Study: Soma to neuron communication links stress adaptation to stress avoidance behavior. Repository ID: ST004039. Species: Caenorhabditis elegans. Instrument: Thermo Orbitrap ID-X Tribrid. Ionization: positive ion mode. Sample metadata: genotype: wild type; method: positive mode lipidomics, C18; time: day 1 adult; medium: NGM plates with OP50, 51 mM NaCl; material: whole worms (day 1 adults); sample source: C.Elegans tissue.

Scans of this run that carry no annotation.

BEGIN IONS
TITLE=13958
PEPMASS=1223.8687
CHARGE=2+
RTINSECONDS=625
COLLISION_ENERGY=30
184.073 100
185.076 4
189.920 3
325.286 3
371.791 4
417.645 3
504.349 5
526.328 13
625.519 3
647.500 18
648.506 12
771.491 19
772.502 8
808.585 13
809.590 6
830.569 23
831.572 13
1306.091 4
END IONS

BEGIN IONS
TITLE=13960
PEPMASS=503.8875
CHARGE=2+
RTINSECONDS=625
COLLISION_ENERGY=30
106.117 50
116.772 40
123.117 61
123.826 40
153.449 50
266.718 45
340.321 77
503.889 100
585.376 68
823.616 70
END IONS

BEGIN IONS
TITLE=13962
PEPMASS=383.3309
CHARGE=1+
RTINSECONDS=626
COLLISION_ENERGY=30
55.283 22
68.704 25
78.341 25
98.108 23
365.925 21
383.330 100
END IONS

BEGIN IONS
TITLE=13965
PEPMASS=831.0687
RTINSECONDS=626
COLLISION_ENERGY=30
95.085 3
121.101 2
146.982 100
184.073 4
489.238 4
625.519 20
626.522 10
647.501 84
648.504 41
771.492 27
772.496 14
END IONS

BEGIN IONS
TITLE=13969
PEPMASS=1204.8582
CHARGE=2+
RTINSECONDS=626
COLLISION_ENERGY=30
184.074 100
226.360 25
432.732 23
763.244 22
2275.494 26
END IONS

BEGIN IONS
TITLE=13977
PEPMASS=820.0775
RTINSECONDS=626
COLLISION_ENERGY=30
86.096 3
184.073 100
END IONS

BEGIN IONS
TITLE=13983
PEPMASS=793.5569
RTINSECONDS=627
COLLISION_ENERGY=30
86.096 4
146.982 3
184.073 100
610.487 3
END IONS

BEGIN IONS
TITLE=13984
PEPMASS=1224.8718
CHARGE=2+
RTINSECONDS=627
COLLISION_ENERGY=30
184.073 100
185.076 12
201.162 6
228.297 6
260.964 7
348.133 6
459.387 6
504.345 9
526.331 25
527.332 13
647.504 14
648.506 15
771.491 14
772.488 9
808.587 11
809.605 7
830.564 15
831.566 18
1004.821 6
1362.178 7
END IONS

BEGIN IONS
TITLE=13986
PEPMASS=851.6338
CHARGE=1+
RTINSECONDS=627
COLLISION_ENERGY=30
123.118 18
161.939 7
184.073 19
202.108 8
284.186 14
311.296 13
324.210 7
368.353 100
402.211 12
651.534 26
766.502 9
851.638 52
END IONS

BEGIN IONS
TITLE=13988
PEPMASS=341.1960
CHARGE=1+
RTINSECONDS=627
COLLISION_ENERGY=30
52.716 82
61.113 80
62.086 74
83.326 79
85.284 78
89.304 100
190.256 84
230.280 79
END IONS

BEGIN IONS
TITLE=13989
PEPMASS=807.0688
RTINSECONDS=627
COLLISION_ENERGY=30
86.096 4
184.073 100
185.076 2
END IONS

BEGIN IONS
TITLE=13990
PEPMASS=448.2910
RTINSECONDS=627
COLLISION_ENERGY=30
117.098 79
119.600 87
180.288 100
194.639 93
194.957 92
END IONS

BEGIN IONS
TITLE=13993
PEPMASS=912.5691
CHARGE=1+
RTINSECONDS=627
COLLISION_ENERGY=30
146.982 79
184.074 55
305.764 23
463.097 23
647.505 100
771.489 40
830.571 53
831.583 24
END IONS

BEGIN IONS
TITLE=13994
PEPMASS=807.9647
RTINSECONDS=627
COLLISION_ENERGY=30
86.096 3
184.073 100
END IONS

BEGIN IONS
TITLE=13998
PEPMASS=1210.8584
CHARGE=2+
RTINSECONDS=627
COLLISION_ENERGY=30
184.074 100
190.689 22
292.316 24
304.238 23
484.812 21
525.989 21
2109.413 26
END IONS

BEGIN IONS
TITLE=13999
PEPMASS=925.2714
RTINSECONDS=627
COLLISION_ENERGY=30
159.992 4
184.073 100
300.015 21
301.012 8
355.071 6
504.347 8
526.329 13
527.325 3
808.586 6
END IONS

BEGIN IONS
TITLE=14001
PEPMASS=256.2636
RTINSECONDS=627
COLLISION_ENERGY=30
51.067 25
99.006 23
136.129 22
256.264 100
END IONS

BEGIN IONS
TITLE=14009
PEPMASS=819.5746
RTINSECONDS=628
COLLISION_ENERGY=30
86.096 5
125.000 2
146.981 2
184.073 100
647.501 2
END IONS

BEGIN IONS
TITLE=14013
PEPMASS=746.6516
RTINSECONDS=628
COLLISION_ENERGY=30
97.101 9
113.009 7
113.060 14
120.959 7
131.069 12
184.073 100
185.077 24
185.778 7
186.077 9
224.907 6
320.734 8
407.752 7
568.483 7
599.835 8
648.563 8
END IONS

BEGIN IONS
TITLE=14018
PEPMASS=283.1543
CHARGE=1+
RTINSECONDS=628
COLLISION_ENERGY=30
59.082 83
75.798 87
82.864 85
264.988 100
END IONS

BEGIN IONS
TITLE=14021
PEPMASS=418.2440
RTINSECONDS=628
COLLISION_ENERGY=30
106.532 100
366.900 90
END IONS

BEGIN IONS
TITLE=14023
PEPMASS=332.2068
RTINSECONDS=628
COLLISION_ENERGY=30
67.186 89
80.997 85
92.660 88
165.236 87
235.068 100
END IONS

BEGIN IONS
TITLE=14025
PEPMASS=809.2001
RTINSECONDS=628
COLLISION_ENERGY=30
86.096 3
184.073 100
185.076 4
END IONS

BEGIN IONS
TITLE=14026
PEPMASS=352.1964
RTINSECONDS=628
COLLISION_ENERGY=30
54.364 90
61.643 78
62.696 76
63.680 77
70.846 92
86.513 83
88.086 100
90.228 80
109.063 88
121.263 95
226.626 89
264.794 90
END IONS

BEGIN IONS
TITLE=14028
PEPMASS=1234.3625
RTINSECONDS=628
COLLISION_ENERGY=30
146.982 64
184.073 26
391.109 14
498.702 13
647.503 100
648.511 20
771.499 49
830.572 49
831.569 22
1043.821 15
1134.599 15
END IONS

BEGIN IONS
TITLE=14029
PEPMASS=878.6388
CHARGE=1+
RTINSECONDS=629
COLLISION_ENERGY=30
146.983 8
184.073 100
227.019 7
267.096 7
411.981 10
END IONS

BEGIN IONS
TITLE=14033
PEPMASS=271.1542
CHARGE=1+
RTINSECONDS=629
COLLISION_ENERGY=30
55.357 100
55.885 95
75.861 96
END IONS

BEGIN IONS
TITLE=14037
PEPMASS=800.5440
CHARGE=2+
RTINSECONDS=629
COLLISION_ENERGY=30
184.073 100
185.077 16
255.064 9
287.475 10
315.556 10
410.038 11
1219.365 14
END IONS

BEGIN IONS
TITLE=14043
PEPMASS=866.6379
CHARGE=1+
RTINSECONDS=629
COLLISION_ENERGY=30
184.073 100
808.589 5
END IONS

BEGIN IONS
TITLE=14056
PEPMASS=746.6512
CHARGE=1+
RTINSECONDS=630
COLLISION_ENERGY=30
97.101 27
113.059 35
131.070 43
184.073 100
185.077 32
424.500 27
537.358 30
END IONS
